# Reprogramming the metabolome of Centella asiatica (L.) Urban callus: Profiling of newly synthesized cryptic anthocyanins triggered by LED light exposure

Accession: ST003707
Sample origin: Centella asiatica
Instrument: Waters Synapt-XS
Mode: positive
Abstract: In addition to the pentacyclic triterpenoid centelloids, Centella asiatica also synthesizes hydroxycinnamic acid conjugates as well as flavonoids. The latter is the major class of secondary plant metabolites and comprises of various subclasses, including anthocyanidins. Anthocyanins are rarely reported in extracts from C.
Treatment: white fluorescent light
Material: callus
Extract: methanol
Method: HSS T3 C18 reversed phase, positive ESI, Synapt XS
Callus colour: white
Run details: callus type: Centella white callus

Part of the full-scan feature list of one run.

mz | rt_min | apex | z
279.116 | 0.04 | 2.2e3 | -
200.988 | 0.69 | 2.0e3 | -
245.019 | 0.69 | 1.5e3 | -
151.048 | 0.69 | 4.8e4 | 1
265.037 | 0.69 | 1.5e4 | 1
110.017 | 0.69 | 1.2e4 | 1
219.001 | 0.69 | 9.3e3 | 1
224.005 | 0.69 | 9.0e3 | 1
156.027 | 0.69 | 1.6e3 | 1
242.019 | 0.70 | 3.8e4 | 1
348.970 | 0.71 | 1.2e3 | -
142.109 | 0.71 | 1.1e3 | -
239.986 | 0.72 | 8.8e3 | -
234.981 | 0.72 | 8.3e3 | 1
257.999 | 0.73 | 1.6e4 | 1
125.996 | 0.73 | 3.7e3 | -
240.986 | 0.73 | 1.6e3 | -
214.934 | 0.73 | 1.2e3 | -
252.993 | 0.73 | 9.4e2 | -
346.936 | 0.73 | 8.9e2 | 1
364.949 | 0.73 | 1.2e3 | -
273.977 | 0.73 | 5.4e3 | -
255.965 | 0.73 | 4.6e3 | 1
216.969 | 0.74 | 5.5e3 | 1
232.948 | 0.74 | 3.2e3 | -
281.016 | 0.74 | 2.9e3 | 1
250.960 | 0.74 | 3.5e3 | -
185.040 | 0.74 | 2.6e3 | -
272.975 | 0.74 | 2.2e3 | -
288.954 | 0.74 | 1.1e3 | -
254.960 | 0.74 | 8.8e2 | -
276.010 | 0.74 | 8.5e2 | 1
167.027 | 0.74 | 7.7e3 | 1
182.004 | 0.74 | 2.0e3 | -
295.993 | 0.74 | 1.5e3 | -
296.995 | 0.74 | 1.3e3 | -
172.006 | 0.74 | 9.8e2 | -
146.178 | 0.75 | 9.2e2 | -
320.895 | 0.76 | 2.5e3 | 1
304.919 | 0.76 | 1.2e3 | -
